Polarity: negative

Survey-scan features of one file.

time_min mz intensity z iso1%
6.28 199.840 2.3e0 - -
6.29 640.114 3.2e1 - -
6.29 677.133 2.4e1 - -
6.29 736.108 8.3e0 - -
6.30 115.918 2.0e1 - -
6.30 144.919 1.1e1 - -
6.30 146.935 1.0e1 - -
6.32 615.262 1.5e1 - -
6.32 478.095 1.3e1 - -
6.32 607.362 1.2e1 - -
6.33 206.972 2.0e1 - -
6.33 803.308 6.1e0 - -
6.33 521.321 2.1e1 - -
6.33 675.247 2.1e1 - -
6.33 554.105 4.1e0 - -
6.34 101.023 3.0e0 - -
6.35 137.010 4.2e1 - -
6.35 183.011 2.2e1 - -
6.35 102.950 2.0e1 - -
6.36 640.104 4.5e1 - -
6.36 179.105 2.9e1 - -
6.36 572.214 1.0e1 - -
6.36 678.129 7.1e0 - -
6.36 134.990 6.0e0 - -
6.36 728.222 3.0e0 - -
6.37 595.099 2.2e1 - -
6.37 146.939 1.5e1 - -
6.37 561.330 1.2e1 - -
6.37 676.273 9.1e0 - -
6.37 218.867 8.1e0 - -
6.37 597.097 6.1e0 - -
6.38 133.017 1.1e1 - -
6.38 178.972 1.1e1 - -
6.38 112.983 7.1e0 - -
6.38 550.089 5.1e0 - -
6.38 113.020 5.1e0 - -
6.39 640.096 4.9e1 - -
6.39 115.916 1.9e1 - -
6.40 501.292 6.1e0 - -
6.41 127.873 1.1e1 - -
6.42 135.117 8.0e0 - -
6.42 114.937 7.5e0 - -
6.43 170.836 4.4e0 - -
6.44 100.933 1.4e1 - -
6.44 103.918 1.1e1 - -
6.44 471.197 9.1e0 - -
6.44 709.086 3.0e0 - -
6.44 605.345 1.8e1 - -
6.44 117.926 1.6e1 - -
6.44 262.855 1.1e1 - -
6.44 128.929 5.4e0 - -
6.45 206.966 1.7e1 - -
6.45 161.858 4.6e0 - -
6.46 174.872 1.0e1 - -
6.47 145.924 1.3e1 - -
6.47 122.893 6.1e0 - -
6.49 134.985 1.3e1 - -
6.49 563.329 1.1e1 - -
6.49 190.921 9.1e0 - -
6.51 605.336 2.3e1 - -
6.51 141.870 5.2e0 - -
6.52 492.097 3.0e1 - -
6.52 478.109 1.9e1 - -
6.52 112.982 9.1e0 - -
6.54 677.118 1.7e1 - -
6.54 779.284 4.1e0 - -
6.55 137.007 4.4e1 - -
6.55 178.974 8.7e0 - -
6.56 101.945 7.6e0 - -
6.57 145.930 1.1e1 - -
6.57 162.834 9.1e0 - -
6.58 197.815 5.1e0 - -
6.58 165.893 3.0e0 - -
6.59 125.873 2.0e1 - -
6.59 493.086 8.1e0 - -
6.59 805.330 6.5e0 - -
6.60 543.308 1.1e1 - -
6.60 144.919 1.2e1 - -
6.60 162.980 1.1e1 - -
6.60 134.988 1.0e1 - -
6.60 218.864 8.2e0 - -
6.60 101.934 7.0e0 - -
6.61 102.948 2.6e1 - -
6.61 141.866 5.1e0 - -
6.62 145.933 1.1e1 - -
6.62 606.356 6.1e0 - -
6.62 122.896 5.9e0 - -
6.62 225.901 5.1e0 - -
6.63 206.971 1.8e1 - -
6.63 641.091 7.1e0 - -
6.64 183.012 1.6e1 - -
6.64 476.115 1.1e1 - -
6.66 445.134 1.4e1 - -
6.66 100.930 1.6e1 - -
6.66 117.930 1.5e1 - -
6.67 117.925 1.4e1 - -
6.69 134.895 9.4e0 - -
6.69 225.112 7.1e0 - -
6.70 228.157 9.1e0 - -
6.70 493.089 7.1e0 - -
6.70 160.837 6.1e0 - -
6.71 235.927 5.1e0 - -
6.71 205.838 4.1e0 - -
6.72 127.869 1.2e1 - -
6.72 133.009 7.1e0 - -
6.72 263.858 6.1e0 - -
6.73 134.988 1.0e1 - -
6.74 603.327 1.5e1 - -
6.77 535.058 1.3e1 - -
6.78 604.354 6.8e0 - -
6.81 172.872 6.1e0 - -
6.82 127.871 1.2e1 - -
6.82 218.870 8.8e0 - -
6.82 215.870 6.1e0 - -
6.84 174.875 9.1e0 - -
6.84 561.309 4.1e0 - -
6.85 117.922 1.0e1 - -
6.85 123.898 8.4e0 - -
6.86 446.131 1.8e1 - -
6.86 492.083 1.8e1 - -
6.87 145.928 1.2e1 - -
6.87 752.405 7.1e0 - -
6.88 125.874 2.4e1 - -
6.88 137.008 4.7e1 - -
6.89 144.918 1.3e1 - -
6.90 173.870 9.1e0 - -
6.90 544.297 3.0e0 - -
6.91 206.968 1.5e1 - -
6.91 117.931 1.3e1 - -
6.91 217.852 9.1e0 - -
6.92 101.939 7.0e0 - -
6.93 137.903 4.1e0 - -
6.93 125.872 2.1e1 - -
6.94 115.917 2.1e1 - -
6.94 103.919 1.3e1 - -
6.94 144.924 1.1e1 - -
6.94 160.838 9.0e0 - -
6.95 146.938 1.6e1 - -
6.96 162.982 1.5e1 - -
6.97 677.134 1.8e1 - -
6.97 493.106 5.1e0 - -
6.99 603.330 1.4e1 - -
6.99 492.099 1.3e1 - -
6.99 135.897 7.1e0 - -
6.99 123.904 7.1e0 - -
7.00 173.872 1.4e1 - -
7.01 117.929 1.6e1 - -
7.01 144.918 1.1e1 - -
7.01 118.994 1.0e1 - -
7.01 114.934 7.1e0 - -
7.02 102.949 2.2e1 - -
7.02 174.824 3.0e0 - -
7.03 543.313 5.1e0 - -
7.04 206.970 1.4e1 - -
7.04 206.974 2.5e1 - -
7.04 115.921 2.4e1 - -
7.05 117.924 1.5e1 - -
7.05 118.990 1.0e1 - -
7.06 677.125 9.1e0 - -
7.07 112.981 6.1e0 - -
7.08 160.842 9.0e0 - -
7.10 145.932 1.4e1 - -
7.12 101.936 1.1e1 - -
7.12 187.851 5.1e0 - -
7.13 127.869 1.5e1 - -
7.13 162.984 1.1e1 - -
7.14 103.916 1.5e1 - -
7.15 157.863 6.1e0 - -
7.15 165.904 4.1e0 - -
7.16 125.873 2.2e1 - -
7.16 114.933 1.1e1 - -
7.16 545.307 5.1e0 - -
7.17 100.931 1.9e1 - -
7.18 103.922 1.5e1 - -
7.19 101.942 1.0e1 - -
7.19 178.980 9.6e0 - -
7.19 152.900 6.1e0 - -
7.20 206.969 2.2e1 - -
7.20 183.014 1.4e1 - -
7.20 677.125 8.1e0 - -
7.20 262.853 7.1e0 - -
7.21 115.920 3.4e1 - -
7.21 134.890 1.3e1 - -
7.21 122.890 4.1e0 - -
7.23 127.872 1.8e1 - -
7.23 103.917 1.0e1 - -
7.24 134.988 1.0e1 - -
7.24 160.844 8.1e0 - -
7.25 112.985 6.1e0 - -
7.26 100.927 1.4e1 - -
7.27 174.873 1.4e1 - -
7.27 425.097 6.1e0 - -
7.28 103.922 1.2e1 - -
7.29 112.990 6.1e0 - -
7.30 102.947 2.8e1 - -
7.30 215.871 8.1e0 - -
7.30 708.123 3.0e0 - -
7.31 160.839 8.1e0 - -
7.31 136.894 7.1e0 - -
7.32 146.939 1.4e1 - -
7.32 134.893 9.5e0 - -
7.33 677.091 6.1e0 - -
7.34 100.934 1.8e1 - -
7.35 218.866 1.0e1 - -
7.36 492.110 8.1e0 - -
7.36 178.859 4.1e0 - -
7.37 176.853 4.1e0 - -
7.38 134.889 1.0e1 - -
7.40 102.948 2.8e1 - -
7.40 216.856 1.2e1 - -
7.41 262.857 8.1e0 - -
7.42 206.973 2.3e1 - -
7.42 127.870 2.0e1 - -
7.42 123.898 5.4e0 - -
7.42 174.872 1.0e1 - -
7.42 118.991 7.1e0 - -
7.44 115.918 2.7e1 - -
7.45 218.866 1.1e1 - -
7.46 589.335 7.1e0 - -
7.46 601.297 4.1e0 - -
7.47 114.932 1.2e1 - -
7.48 217.863 1.0e1 - -
7.48 272.771 3.0e0 - -
7.48 137.008 4.8e1 - -
7.48 458.148 3.1e1 - -
7.49 180.859 8.1e0 - -
7.49 235.933 4.1e0 - -
7.50 146.934 1.5e1 - -
7.50 476.094 1.3e1 - -
7.50 122.895 1.2e1 - -
7.50 218.872 1.1e1 - -
7.51 589.355 7.1e0 - -
7.52 134.894 1.5e1 - -
7.52 123.905 5.1e0 - -
7.53 205.837 6.1e0 - -
7.53 125.927 1.0e1 - -
7.54 162.979 1.2e1 - -
7.55 178.984 7.8e0 - -
7.56 603.339 6.1e0 - -
7.57 114.935 1.2e1 - -
7.58 174.872 9.5e0 - -
7.59 137.010 3.7e1 - -
7.59 134.893 1.1e1 - -
7.59 151.924 5.1e0 - -
7.59 229.013 4.4e0 - -
7.62 134.987 1.1e1 - -
7.64 183.011 1.2e1 - -
7.64 549.072 5.1e0 - -
7.64 143.862 4.1e0 - -
7.64 162.892 3.0e0 - -
7.64 165.903 5.3e0 - -
7.66 123.895 5.1e0 - -
7.67 127.870 2.1e1 - -
7.67 173.872 1.1e1 - -
7.69 117.927 2.0e1 - -
7.69 118.996 6.1e0 - -
7.70 153.873 5.6e0 - -
7.70 459.157 6.1e0 - -
7.71 137.007 4.7e1 - -
7.73 136.887 8.6e0 - -
7.74 118.991 8.7e0 - -
7.75 172.864 1.1e1 - -
7.75 161.903 2.0e0 - -
7.75 146.938 1.7e1 - -
7.75 122.891 5.1e0 - -
7.76 125.871 2.2e1 - -
7.76 125.920 8.1e0 - -
7.77 205.835 8.1e0 - -
7.77 343.822 3.0e0 - -
7.78 125.875 2.7e1 - -
7.80 161.870 7.1e0 - -
7.81 178.977 1.2e1 - -
7.82 157.864 5.1e0 - -
7.83 144.917 1.0e1 - -
7.83 135.904 1.0e1 - -
7.84 100.931 1.8e1 - -
7.84 163.852 8.1e0 - -
7.85 160.836 1.2e1 - -
7.85 634.023 3.0e0 - -
7.86 127.870 2.2e1 - -
7.86 162.841 1.3e1 - -
7.86 197.806 6.1e0 - -
7.86 143.989 5.1e0 - -
7.88 144.921 1.3e1 - -
7.89 206.967 1.7e1 - -
7.90 118.920 8.1e0 - -
7.92 218.861 8.1e0 - -
7.92 217.863 1.1e1 - -
7.92 114.941 1.0e1 - -
7.94 100.931 2.4e1 - -
7.94 141.868 9.1e0 - -
7.95 135.901 1.5e1 - -
7.95 134.985 1.0e1 - -
7.95 118.993 7.1e0 - -
7.96 129.868 5.1e0 - -
7.97 103.917 1.4e1 - -
7.97 162.980 1.4e1 - -
7.97 162.833 1.1e1 - -
7.97 634.015 9.1e0 - -
7.98 563.100 4.6e1 - -
7.98 118.924 6.5e0 - -
7.98 124.891 4.1e0 - -
7.99 534.112 1.7e1 - -
7.99 199.857 7.1e0 - -
8.01 134.899 1.1e1 - -
8.01 172.870 5.1e0 - -
8.02 134.893 2.0e1 - -
8.02 564.100 2.0e1 - -
8.03 473.102 7.1e0 - -
8.03 562.090 4.8e1 - -
8.03 160.840 1.2e1 - -
8.03 187.977 7.1e0 - -
8.03 101.938 7.1e0 - -
8.04 207.836 9.0e0 - -
8.05 206.975 2.0e1 - -
8.05 476.107 7.1e0 - -
8.06 534.096 2.0e1 - -
8.07 183.019 1.3e1 - -
8.07 135.895 8.1e0 - -
8.08 533.148 1.0e1 - -
8.08 141.867 8.0e0 - -
8.09 129.936 4.1e0 - -
8.10 137.007 4.6e1 - -
8.10 100.933 2.4e1 - -
8.10 564.102 1.4e1 - -
8.10 125.930 1.1e1 - -
8.11 174.871 1.0e1 - -
8.12 101.934 9.0e0 - -
8.12 118.993 8.1e0 - -
8.13 170.828 8.1e0 - -
8.14 114.935 1.0e1 - -
8.14 207.841 1.0e1 - -
8.14 217.855 9.1e0 - -
8.14 112.977 5.7e0 - -
8.14 115.920 3.7e1 - -
8.14 125.873 3.1e1 - -
8.16 161.859 7.8e0 - -
8.17 127.871 1.7e1 - -
8.17 177.846 5.1e0 - -
8.19 145.928 1.2e1 - -
8.19 164.840 6.1e0 - -
8.19 199.801 5.1e0 - -
8.20 511.243 1.7e1 - -
8.20 118.934 4.1e0 - -
8.21 117.930 1.7e1 - -
8.21 160.845 1.1e1 - -
8.21 135.903 1.0e1 - -
8.21 174.825 3.0e0 - -
8.23 206.974 1.7e1 - -
8.23 112.987 5.1e0 - -
8.23 229.026 4.1e0 - -
8.23 219.854 3.0e0 - -
8.23 118.999 3.0e0 - -
8.24 562.091 2.9e1 - -
8.24 563.096 2.7e1 - -
8.24 127.935 3.0e0 - -
8.25 102.946 2.5e1 - -
8.25 127.872 1.8e1 - -
8.27 160.844 1.1e1 - -
8.27 218.874 7.2e0 - -
8.27 180.866 6.1e0 - -
8.27 118.989 6.1e0 - -
8.28 170.834 1.0e1 - -
8.28 143.864 7.1e0 - -
8.28 190.879 5.1e0 - -
8.29 217.861 9.1e0 - -
8.30 511.252 1.4e1 - -
8.30 177.833 3.0e0 - -
8.30 163.850 7.2e0 - -
8.31 164.828 5.1e0 - -
8.32 178.977 1.5e1 - -
8.33 125.875 3.1e1 - -
8.33 162.985 1.0e1 - -
8.33 174.869 9.1e0 - -
8.33 141.864 8.0e0 - -
8.33 123.902 5.1e0 - -
8.35 144.920 1.6e1 - -
8.35 143.988 4.1e0 - -
8.35 163.912 3.8e0 - -
8.35 209.839 3.0e0 - -
8.36 127.868 2.4e1 - -
8.36 112.981 8.1e0 - -
8.37 126.930 4.1e0 - -
8.38 135.900 1.0e1 - -
8.39 118.929 9.1e0 - -
8.39 172.825 6.1e0 - -
8.40 102.948 2.9e1 - -
8.40 117.925 1.8e1 - -
8.40 134.894 1.7e1 - -
8.40 162.980 1.4e1 - -
8.40 178.977 1.0e1 - -
8.41 101.935 1.2e1 - -
8.41 197.804 1.1e1 - -
8.41 187.978 1.1e1 - -
8.41 168.840 8.1e0 - -
8.41 170.837 1.4e1 - -
8.41 215.871 6.6e0 - -
8.41 122.894 6.1e0 - -
8.41 334.787 4.8e0 - -
8.41 171.895 3.5e0 - -
